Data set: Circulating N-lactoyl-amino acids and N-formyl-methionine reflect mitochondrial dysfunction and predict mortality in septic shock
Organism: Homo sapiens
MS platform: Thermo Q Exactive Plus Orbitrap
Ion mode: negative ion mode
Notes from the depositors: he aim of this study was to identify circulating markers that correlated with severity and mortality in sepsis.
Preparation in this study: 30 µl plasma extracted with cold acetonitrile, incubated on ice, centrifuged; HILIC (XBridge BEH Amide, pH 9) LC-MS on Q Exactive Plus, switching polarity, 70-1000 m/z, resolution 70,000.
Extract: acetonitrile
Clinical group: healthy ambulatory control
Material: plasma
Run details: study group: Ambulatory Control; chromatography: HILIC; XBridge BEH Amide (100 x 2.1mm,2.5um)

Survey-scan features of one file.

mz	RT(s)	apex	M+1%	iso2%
98.949	86	5.2e5	-	-
224.174	87	5.9e5	-	-
161.987	87	4.5e5	-	-
558.461	87	4.1e5	-	-
415.322	87	3.5e5	-	-
155.062	87	3.5e5	-	-
419.208	87	3.0e5	-	-
329.176	87	2.8e5	-	-
235.134	87	2.5e5	-	-
146.061	87	2.4e5	-	-
156.067	87	2.3e5	-	-
209.155	87	1.8e5	-	-
319.228	87	1.8e5	-	-
291.125	87	1.6e5	-	-
153.056	87	1.6e5	-	-
274.203	87	1.5e5	-	-
177.056	87	1.2e5	-	-
286.203	87	1.2e5	-	-
515.410	87	1.2e5	-	-
221.118	87	1.2e5	-	-
503.411	87	1.1e5	-	-
876.612	87	1.0e5	-	-
283.228	87	9.5e4	-	-
309.207	87	9.3e4	-	-
74.025	87	9.0e4	-	-
475.380	87	8.7e4	-	-
94.030	88	5.4e5	-	-
267.197	88	4.6e5	22	-
224.062	88	4.5e5	-	-
142.051	88	4.1e5	-	-
892.607	88	4.1e5	49	29
206.997	88	3.2e5	-	-
529.426	88	2.4e5	43	-
151.040	88	2.3e5	-	-
223.134	88	2.2e5	-	-
219.139	88	1.3e5	-	-
227.059	88	1.1e5	-	-
190.051	88	8.6e4	-	-
285.244	88	8.2e4	-	-
527.411	88	7.4e4	-	-
87.045	90	5.1e5	-	-
555.442	90	4.2e5	34	-
852.613	90	3.3e5	54	26
501.395	90	2.8e5	42	-
191.046	90	2.6e5	-	-
149.133	90	2.5e5	-	-
571.437	90	2.5e5	36	-
257.046	90	2.4e5	-	-
309.171	90	2.3e5	-	-
196.025	90	2.3e5	-	-
851.596	90	1.9e5	-	-
291.197	90	1.6e5	-	-
549.452	90	1.4e5	-	-
849.577	90	1.2e5	-	-
579.500	90	9.1e4	-	-
213.113	90	7.2e4	-	-
165.128	90	5.9e4	-	-
838.560	91	6.2e5	48	-
93.035	91	5.0e5	-	-
243.197	91	4.9e5	-	-
577.484	91	3.7e5	38	-
824.584	91	3.6e5	-	-
212.075	91	3.3e5	-	-
209.118	91	3.3e5	-	-
826.597	91	3.2e5	-	-
825.581	91	3.1e5	-	-
192.981	91	2.8e5	-	-
165.067	91	2.5e5	-	-
447.350	91	2.2e5	-	-
545.421	91	2.0e5	33	-
220.147	91	1.8e5	-	-
547.437	91	1.8e5	39	-
471.348	91	1.8e5	-	-
847.559	91	1.7e5	-	-
237.077	91	1.5e5	-	-
287.223	91	1.5e5	-	-
331.192	91	1.4e5	-	-
265.181	91	1.3e5	-	-
499.380	91	1.3e5	-	-
854.589	91	1.1e5	74	-
567.463	91	1.1e5	-	-
156.013	91	9.8e4	-	-
93.512	91	9.2e4	-	-
490.362	91	7.5e4	-	-
163.077	92	6.9e5	-	-
823.561	92	4.5e5	-	-
790.537	92	4.5e5	57	-
736.529	92	3.7e5	42	-
162.020	92	3.7e5	-	-
517.390	92	3.4e5	35	-
720.498	92	3.4e5	-	-
519.406	92	3.0e5	32	-
827.596	92	2.8e5	27	-
443.317	92	2.6e5	-	-
589.448	92	2.1e5	41	-
431.317	92	1.9e5	31	-
491.375	92	1.4e5	-	-
521.422	92	1.4e5	-	-
373.275	92	1.2e5	-	-
227.165	92	1.0e5	-	-
225.113	92	5.9e4	-	-
197.049	92	5.8e4	-	-
155.071	93	5.4e5	-	-
740.523	93	4.5e5	45	-
698.514	93	4.1e5	-	-
726.545	93	3.8e5	-	-
814.561	93	3.6e5	52	-
284.223	93	2.1e5	-	-
830.590	93	1.4e5	44	-
304.213	93	1.4e5	-	-
802.561	93	1.4e5	62	-
419.317	93	1.3e5	-	-
203.108	93	1.1e5	-	-
125.024	93	1.0e5	-	-
90.845	93	9.9e4	-	-
417.301	93	9.8e4	-	-
207.103	93	9.8e4	-	-
493.390	93	9.7e4	-	-
736.493	93	9.4e4	-	-
515.374	93	9.2e4	-	-
257.213	93	8.5e4	-	-
181.123	93	7.9e4	-	-
180.103	94	7.8e5	-	-
106.041	94	6.7e5	-	-
799.561	94	6.5e5	45	29
742.539	94	4.3e5	42	-
91.030	94	4.3e5	-	-
429.301	94	3.9e5	-	-
244.138	94	3.0e5	-	-
714.508	94	3.0e5	-	-
131.036	94	2.9e5	-	-
191.108	94	1.9e5	-	-
118.041	94	1.8e5	-	-
162.056	94	1.5e5	-	-
90.010	94	1.5e5	-	-
171.012	94	1.3e5	-	-
135.056	94	1.3e5	-	-
147.118	94	1.3e5	-	-
181.051	94	1.2e5	-	-
565.448	94	1.2e5	-	-
213.078	94	1.0e5	-	-
467.375	94	1.0e5	-	-
110.025	94	1.0e5	-	-
788.548	94	9.6e4	-	-
152.035	94	7.0e4	-	-
112.040	94	5.8e4	-	-
140.035	94	5.7e4	-	-
313.239	96	4.2e5	-	-
223.061	96	2.9e5	-	-
315.254	96	2.8e5	-	-
279.614	96	2.5e5	-	-
217.145	96	2.4e5	-	-
489.359	96	1.8e5	-	-
128.035	96	1.8e5	-	-
313.120	96	1.4e5	-	-
463.344	96	1.4e5	-	-
790.562	96	1.3e5	-	-
247.155	96	1.2e5	-	-
152.986	96	1.1e5	-	-
465.359	96	1.1e5	-	-
219.066	96	1.0e5	-	-
246.075	96	9.4e4	-	-
539.433	96	9.4e4	-	-
487.343	96	6.6e4	-	-
211.025	96	6.4e4	-	-
151.040	97	7.6e5	-	-
290.140	97	6.9e5	16	-
98.025	97	6.2e5	-	-
163.040	97	5.4e5	-	-
509.289	97	5.3e5	-	-
82.954	97	5.2e5	-	-
227.997	97	5.2e5	-	-
537.416	97	5.0e5	36	-
101.025	97	4.7e5	-	-
121.102	97	4.3e5	-	-
155.108	97	4.3e5	-	-
404.150	97	4.2e5	-	-
221.082	97	4.0e5	-	-
253.145	97	3.7e5	-	-
355.133	97	3.6e5	-	-
507.273	97	3.4e5	-	-
311.223	97	3.3e5	-	-
333.207	97	3.3e5	-	-
857.519	97	2.9e5	-	-
280.622	97	2.9e5	-	-
199.098	97	2.9e5	-	-
203.997	97	2.4e5	-	-
199.134	97	2.3e5	-	-
464.171	97	2.1e5	-	-
84.951	97	2.0e5	-	-
189.096	97	2.0e5	-	-
361.179	97	2.0e5	-	-
161.061	97	1.6e5	-	-
535.401	97	1.6e5	-	-
383.292	97	1.4e5	-	-
181.087	97	1.2e5	-	-
397.156	97	1.1e5	-	-
461.328	97	1.1e5	-	-
341.118	97	1.1e5	-	-
172.040	97	9.6e4	-	-
